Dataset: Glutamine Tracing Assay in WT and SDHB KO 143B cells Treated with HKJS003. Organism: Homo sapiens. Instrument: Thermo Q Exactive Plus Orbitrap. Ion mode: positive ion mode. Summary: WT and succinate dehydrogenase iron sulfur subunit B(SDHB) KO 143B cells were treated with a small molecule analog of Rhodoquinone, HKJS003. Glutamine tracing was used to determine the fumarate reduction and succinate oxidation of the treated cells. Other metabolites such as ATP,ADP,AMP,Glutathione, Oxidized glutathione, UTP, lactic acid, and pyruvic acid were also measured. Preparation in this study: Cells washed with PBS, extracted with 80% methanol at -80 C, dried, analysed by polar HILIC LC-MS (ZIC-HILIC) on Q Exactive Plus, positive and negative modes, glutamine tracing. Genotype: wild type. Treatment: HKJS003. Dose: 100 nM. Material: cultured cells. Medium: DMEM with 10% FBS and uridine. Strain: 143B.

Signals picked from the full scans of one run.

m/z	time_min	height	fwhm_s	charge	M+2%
118.091	11.29	5.1e4	23	-	-
172.146	11.29	4.5e4	74	-	-
400.941	11.29	4.0e4	19	-	-
128.082	11.29	3.5e4	31	-	-
105.070	11.29	3.3e4	41	-	-
152.100	11.29	3.1e4	39	-	-
87.100	11.29	2.8e4	13	-	-
125.096	11.29	2.8e4	26	-	-
289.274	11.29	2.6e4	33	-	-
259.191	11.31	3.2e4	31	-	-
560.471	11.31	2.9e4	12	-	-
200.201	11.31	2.9e4	10	-	-
436.342	11.34	3.4e4	51	-	-
346.077	11.36	1.2e5	61	-	-
177.087	11.36	7.2e4	16	-	-
101.060	11.36	3.9e4	16	-	-
341.060	11.36	3.7e4	35	-	-
186.197	11.36	3.4e4	17	-	-
362.045	11.36	3.3e4	28	-	-
205.086	11.36	3.3e4	6	-	-
106.053	11.39	5.5e4	123	-	-
115.087	11.41	4.0e5	20	-	-
91.055	11.41	6.3e4	33	-	-
130.155	11.41	4.1e4	19	-	-
233.655	11.41	4.1e4	15	-	-
74.101	11.41	4.0e4	22	-	-
192.175	11.41	3.8e4	104	-	-
155.080	11.41	3.8e4	15	-	-
167.013	11.43	3.8e4	59	-	-
411.020	11.43	3.6e4	15	-	-
138.066	11.43	3.5e4	67	-	-
137.082	11.43	3.5e4	23	-	-
191.139	11.43	2.7e4	7	-	-
225.185	11.43	2.7e4	15	-	-
132.077	11.46	1.8e5	7	-	-
258.110	11.46	1.6e5	4	-	-
112.051	11.46	4.5e4	151	-	-
106.087	11.46	3.3e4	57	-	-
272.222	11.46	3.1e4	13	-	-
188.176	11.46	2.8e4	16	-	-
137.096	11.48	2.5e4	22	-	-
367.062	11.51	3.6e4	31	-	-
526.432	11.51	3.0e4	9	-	-
97.085	11.51	2.6e4	19	-	-
172.112	11.51	2.4e4	19	-	-
373.031	11.53	1.1e5	46	-	-
379.047	11.53	9.7e4	51	-	-
221.017	11.53	3.4e4	62	-	-
163.123	11.53	2.9e4	12	-	-
409.024	11.55	1.5e5	49	-	-
424.102	11.55	7.5e4	12	-	-
192.123	11.55	2.8e4	13	-	-
214.099	11.58	3.4e4	28	-	-
178.159	11.58	3.1e4	65	-	-
186.197	11.58	2.5e4	17	-	-
193.123	11.58	2.3e4	9	-	-
145.142	11.58	2.3e4	10	-	-
189.135	11.60	6.3e4	20	-	-
118.091	11.60	4.3e4	30	-	-
222.116	11.60	3.6e4	15	-	-
137.059	11.60	3.3e4	60	-	-
395.015	11.60	3.3e4	22	-	-
313.176	11.60	3.2e4	12	-	-
440.996	11.60	3.2e4	32	-	-
153.033	11.60	2.8e4	19	-	-
169.122	11.60	2.3e4	12	-	-
399.034	11.63	1.5e5	32	-	-
340.063	11.63	1.4e5	65	-	-
431.006	11.63	4.7e4	38	-	-
205.086	11.63	3.1e4	19	-	-
420.332	11.63	2.8e4	13	-	-
154.990	11.63	2.7e4	9	-	-
378.049	11.65	3.4e5	49	-	-
374.031	11.65	7.4e4	49	-	-
183.110	11.65	6.5e4	20	-	-
104.107	11.68	5.2e5	10	-	-
372.035	11.68	4.3e5	55	-	-
380.045	11.68	5.5e4	45	-	-
253.216	11.68	2.3e4	9	-	-
185.129	11.70	2.1e5	23	2	-
400.031	11.70	8.5e4	33	-	-
135.081	11.70	5.0e4	99	-	-
210.113	11.70	3.2e4	17	-	-
425.989	11.70	3.1e4	13	-	-
200.201	11.70	3.1e4	19	-	-
304.176	11.70	3.0e4	23	-	-
192.062	11.70	2.9e4	22	-	-
129.055	11.70	2.6e4	9	-	-
107.086	11.72	4.1e4	92	-	-
225.149	11.72	2.8e4	9	-	-
404.008	11.75	1.3e5	44	-	-
394.017	11.75	1.2e5	33	-	-
357.250	11.75	1.0e5	25	-	-
410.021	11.75	9.2e4	48	-	-
228.171	11.75	4.1e4	39	-	-
205.118	11.75	4.0e4	17	-	-
143.118	11.75	3.8e4	90	-	-
166.098	11.77	3.2e4	15	-	-
110.097	11.80	3.1e4	38	-	-
300.984	11.82	4.3e4	73	-	-
248.237	11.82	4.0e4	51	-	-
185.184	11.82	2.5e4	10	-	-
223.075	11.82	2.4e4	9	-	-
536.374	11.82	2.3e4	25	-	-
405.010	11.84	1.8e5	15	-	-
598.069	11.84	1.3e5	13	1	-
626.100	11.84	6.6e4	15	-	-
524.996	11.84	6.0e4	19	-	-
255.232	11.84	4.3e4	28	-	-
118.082	11.84	4.3e4	22	-	-
411.020	11.84	4.3e4	19	-	-
581.042	11.84	3.3e4	7	-	-
108.058	11.84	3.2e4	22	-	-
222.116	11.84	3.2e4	13	-	-
170.081	11.84	2.7e4	16	-	-
603.025	11.87	8.5e4	13	-	-
91.055	11.87	6.4e4	23	-	-
422.036	11.87	5.7e4	10	-	-
625.007	11.87	4.4e4	10	-	-
220.133	11.87	3.8e4	48	-	-
129.055	11.87	3.4e4	15	-	-
527.987	11.87	3.3e4	15	-	-
239.164	11.87	3.0e4	15	-	-
175.090	11.87	2.9e4	22	-	-
523.999	11.89	1.0e5	17	-	-
333.300	11.89	3.3e4	15	-	-
238.953	11.89	3.1e4	23	-	-
526.990	11.92	4.7e4	16	-	-
185.984	11.92	3.0e4	20	-	-
167.082	11.92	2.9e4	12	-	-
150.027	11.92	2.6e4	9	-	-
170.154	11.92	2.4e4	10	-	-
183.975	11.94	8.9e4	71	-	-
130.155	11.94	4.6e4	26	-	-
125.096	11.94	3.6e4	36	-	-
200.201	11.94	3.1e4	25	-	-
164.144	11.94	2.5e4	10	-	-
761.221	11.94	2.3e4	15	-	-
132.077	11.97	5.1e4	35	-	-
101.060	11.97	3.4e4	42	-	-
128.082	11.97	3.3e4	13	-	-
141.984	11.97	3.3e4	32	-	-
244.033	11.97	3.2e4	41	-	-
186.124	11.97	2.8e4	26	-	-
389.345	11.97	2.7e4	13	-	-
137.096	11.97	2.6e4	9	-	-
196.126	11.97	2.4e4	10	-	-
118.091	11.99	4.0e4	19	-	-
153.033	11.99	3.7e4	15	-	-
183.138	11.99	3.1e4	57	-	-
160.097	11.99	2.9e4	20	-	-
150.128	11.99	2.8e4	17	-	-
272.186	11.99	2.8e4	19	-	-
223.955	12.01	7.2e4	49	-	-
180.904	12.01	5.5e4	55	-	-
218.984	12.01	4.9e4	84	-	-
216.160	12.01	4.3e4	132	-	-
242.907	12.01	3.6e4	23	-	-
204.008	12.01	3.4e4	49	-	-
216.123	12.01	2.8e4	41	-	-
128.954	12.04	2.8e5	52	-	-
243.158	12.04	8.1e4	19	-	-
140.986	12.04	5.3e4	138	-	-
120.973	12.04	4.8e4	33	-	-
158.137	12.04	4.2e4	115	-	-
152.100	12.04	4.1e4	39	-	-
280.984	12.04	3.8e4	62	-	-
225.149	12.04	3.3e4	25	-	-
340.885	12.04	2.5e4	16	-	-
223.118	12.04	2.3e4	15	-	-
164.930	12.06	1.7e5	58	-	-
262.907	12.06	7.2e4	65	-	-
300.892	12.06	4.4e4	64	-	-
158.922	12.06	4.2e4	71	-	-
214.180	12.06	3.3e4	13	-	-
84.064	12.06	3.0e4	22	-	-
142.098	12.06	2.8e4	38	-	-
186.185	12.06	2.5e4	16	-	-
91.055	12.09	6.1e4	17	-	-
205.004	12.09	4.3e4	64	-	-
181.031	12.09	3.6e4	35	-	-
436.342	12.09	3.3e4	25	-	-
137.984	12.09	2.8e4	13	-	-
236.957	12.11	6.4e4	64	-	-
186.912	12.11	3.7e4	19	-	-
222.921	12.11	3.3e4	19	-	-
186.944	12.14	5.6e4	20	-	-
237.955	12.14	5.5e4	93	-	-
242.999	12.14	4.4e4	38	-	-
200.013	12.14	3.3e4	49	-	-
283.227	12.14	2.8e4	10	-	-
74.077	12.14	2.7e4	28	-	-
163.033	12.14	2.7e4	12	-	-
130.154	12.16	5.4e4	86	-	-
118.082	12.16	4.4e4	35	-	-
185.184	12.16	3.6e4	28	-	-
159.100	12.16	3.5e4	78	-	-
192.062	12.16	3.5e4	35	-	-
259.191	12.16	3.3e4	32	-	-
131.156	12.16	3.3e4	55	-	-
